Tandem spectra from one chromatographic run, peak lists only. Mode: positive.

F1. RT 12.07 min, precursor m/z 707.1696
Major (> 25 %) | 707.168
Minor (≤ 25 %) | 203.135; 286.003; 300.064; 301.059; 341.036; 357.085; 359.994; 372.096; 431.090

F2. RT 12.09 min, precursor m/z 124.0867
Major (> 25 %) | 124.087
Minor (≤ 25 %) | 115.967

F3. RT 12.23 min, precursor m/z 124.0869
Major (> 25 %) | 124.086
Minor (≤ 25 %) | 82.065

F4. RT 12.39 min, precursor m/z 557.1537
Major (> 25 %) | 557.151
Minor (≤ 25 %) | 111.044; 225.046; 275.161; 328.953; 347.076; 425.210; 437.893; 509.403; 555.448

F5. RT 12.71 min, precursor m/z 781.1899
Major (> 25 %) | 781.192
Minor (≤ 25 %) | 223.066; 283.033; 299.062; 301.065; 349.819; 372.096; 373.092; 374.095; 445.107

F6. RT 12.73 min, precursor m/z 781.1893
Major (> 25 %) | 781.190
Minor (≤ 25 %) | 223.060; 225.041; 226.044; 297.084; 300.060; 356.065; 357.074; 372.103; 373.101

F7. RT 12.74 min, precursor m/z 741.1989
Major (> 25 %) | 167.055; 299.058; 300.066; 356.083; 359.028
Minor (≤ 25 %) | 225.042; 227.038; 429.081; 430.078; 505.112

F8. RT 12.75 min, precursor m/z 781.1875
Major (> 25 %) | 781.190
Minor (≤ 25 %) | 168.068; 225.043; 285.008; 299.063; 358.071; 371.106; 372.095; 373.093; 447.129

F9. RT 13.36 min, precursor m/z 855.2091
Major (> 25 %) | 855.209
Minor (≤ 25 %) | 225.044; 285.013; 299.063; 355.075; 356.071; 357.071; 371.102; 372.103; 446.121

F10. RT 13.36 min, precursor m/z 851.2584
Major (> 25 %) | 285.010; 299.064; 355.070; 359.028; 371.102; 372.100; 429.089; 445.123
Minor (≤ 25 %) | 223.060; 373.106

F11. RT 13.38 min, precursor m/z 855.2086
Major (> 25 %) | 855.208
Minor (≤ 25 %) | 225.040; 285.006; 299.061; 355.074; 356.068; 357.073; 371.104; 372.098; 373.095

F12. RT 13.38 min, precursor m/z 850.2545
Major (> 25 %) | 225.044; 285.015; 297.083; 299.063; 300.067; 355.069; 356.067; 359.035; 371.103; 445.125

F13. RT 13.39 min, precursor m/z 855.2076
Major (> 25 %) | 855.211
Minor (≤ 25 %) | 225.042; 355.072; 356.070; 358.068; 371.110; 372.096; 373.097; 445.121; 446.133

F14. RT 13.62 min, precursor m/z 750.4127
Major (> 25 %) | 693.354; 709.382; 710.383; 711.383
Minor (≤ 25 %) | 219.091; 331.153; 473.157; 487.177; 490.180; 712.381

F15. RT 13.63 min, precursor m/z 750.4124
Major (> 25 %) | 693.354; 709.384; 710.384; 711.383
Minor (≤ 25 %) | 333.069; 387.205; 487.179; 694.359; 696.385; 712.386

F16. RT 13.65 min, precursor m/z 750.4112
Major (> 25 %) | 709.383; 710.382; 711.380
Minor (≤ 25 %) | 331.159; 487.184; 693.352; 694.348; 695.354; 696.350; 712.383

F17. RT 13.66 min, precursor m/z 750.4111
Major (> 25 %) | 693.349; 709.384; 710.384; 711.383
Minor (≤ 25 %) | 299.027; 331.140; 388.209; 694.354; 696.360; 712.383

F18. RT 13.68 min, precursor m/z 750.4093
Major (> 25 %) | 709.382; 710.383; 711.378
Minor (≤ 25 %) | 487.181; 693.346; 712.391; 713.394

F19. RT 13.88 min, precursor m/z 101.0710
Major (> 25 %) | 101.071
Minor (≤ 25 %) | 100.080

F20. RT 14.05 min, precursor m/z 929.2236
Major (> 25 %) | 929.220
Minor (≤ 25 %) | 225.038; 285.012; 355.067; 359.026; 371.102; 372.100; 445.122; 446.118; 447.116

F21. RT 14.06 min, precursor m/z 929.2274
Major (> 25 %) | 929.226
Minor (≤ 25 %) | 225.043; 299.064; 355.068; 356.075; 371.104; 372.099; 373.091; 374.102; 429.076

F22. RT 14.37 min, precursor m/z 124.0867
Major (> 25 %) | 124.086
Minor (≤ 25 %) | 123.055; 123.091; 123.964; 124.035

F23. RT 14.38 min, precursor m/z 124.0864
Major (> 25 %) | 124.087
Minor (≤ 25 %) | 105.952

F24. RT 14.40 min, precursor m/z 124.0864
Major (> 25 %) | 124.087
Minor (≤ 25 %) | 83.062

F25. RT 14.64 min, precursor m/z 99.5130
Major (> 25 %) | 88.006; 97.010
Minor (≤ 25 %) | 79.008; 98.005

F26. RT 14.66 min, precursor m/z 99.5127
Major (> 25 %) | 88.004; 89.003; 97.009; 98.007
Minor (≤ 25 %) | 93.002; 96.983

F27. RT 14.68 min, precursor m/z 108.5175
Major (> 25 %) | 96.010; 97.009; 98.013; 106.016
Minor (≤ 25 %) | 85.007; 98.951; 107.017

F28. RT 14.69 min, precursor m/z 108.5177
Major (> 25 %) | 78.001; 87.006; 96.012
Minor (≤ 25 %) | 86.006; 90.940; 96.097; 97.007; 98.017; 98.028; 105.009

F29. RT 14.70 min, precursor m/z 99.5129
Major (> 25 %) | 78.999; 87.003; 88.005; 96.009; 97.011; 98.008
Minor (≤ 25 %) | 89.002; 90.948

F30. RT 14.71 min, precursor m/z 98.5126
Major (> 25 %) | 87.005; 96.009
Minor (≤ 25 %) | 77.998; 86.007; 88.006; 88.026; 90.953; 95.012; 97.011

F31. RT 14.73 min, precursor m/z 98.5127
Major (> 25 %) | 87.005; 96.009; 97.010
Minor (≤ 25 %) | 78.000; 78.995; 88.026; 90.947; 95.011; 96.130

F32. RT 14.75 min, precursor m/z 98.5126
Major (> 25 %) | 87.004; 96.009
Minor (≤ 25 %) | 86.008; 88.002; 88.025; 90.949; 95.010; 97.008

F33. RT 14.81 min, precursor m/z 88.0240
Major (> 25 %) | 86.007
Minor (≤ 25 %) | 85.008

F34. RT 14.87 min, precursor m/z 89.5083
Major (> 25 %) | 87.005
Minor (≤ 25 %) | 78.000; 86.010

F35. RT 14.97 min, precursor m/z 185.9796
Major (> 25 %) | 118.944; 128.951; 142.954; 163.942; 181.953
Minor (≤ 25 %) | 116.948; 119.940; 141.958; 159.967; 182.956

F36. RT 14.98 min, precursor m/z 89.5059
Major (> 25 %) | 87.005
Minor (≤ 25 %) | 86.008

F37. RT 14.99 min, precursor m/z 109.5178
Major (> 25 %) | 87.004; 96.010
Minor (≤ 25 %) | 78.000; 86.007; 88.004; 90.949; 97.009; 99.948; 106.014

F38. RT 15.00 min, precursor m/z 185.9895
Major (> 25 %) | 136.953; 145.932; 159.970; 163.940; 181.949
Minor (≤ 25 %) | 92.947; 103.008; 105.936; 135.946; 160.973

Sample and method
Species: Citrus sinensis
Mass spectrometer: maXis 4G
Study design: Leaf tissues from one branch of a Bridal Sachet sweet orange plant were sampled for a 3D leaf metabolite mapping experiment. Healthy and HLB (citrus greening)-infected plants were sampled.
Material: leaf
Extract: ethanol (100%)
Study: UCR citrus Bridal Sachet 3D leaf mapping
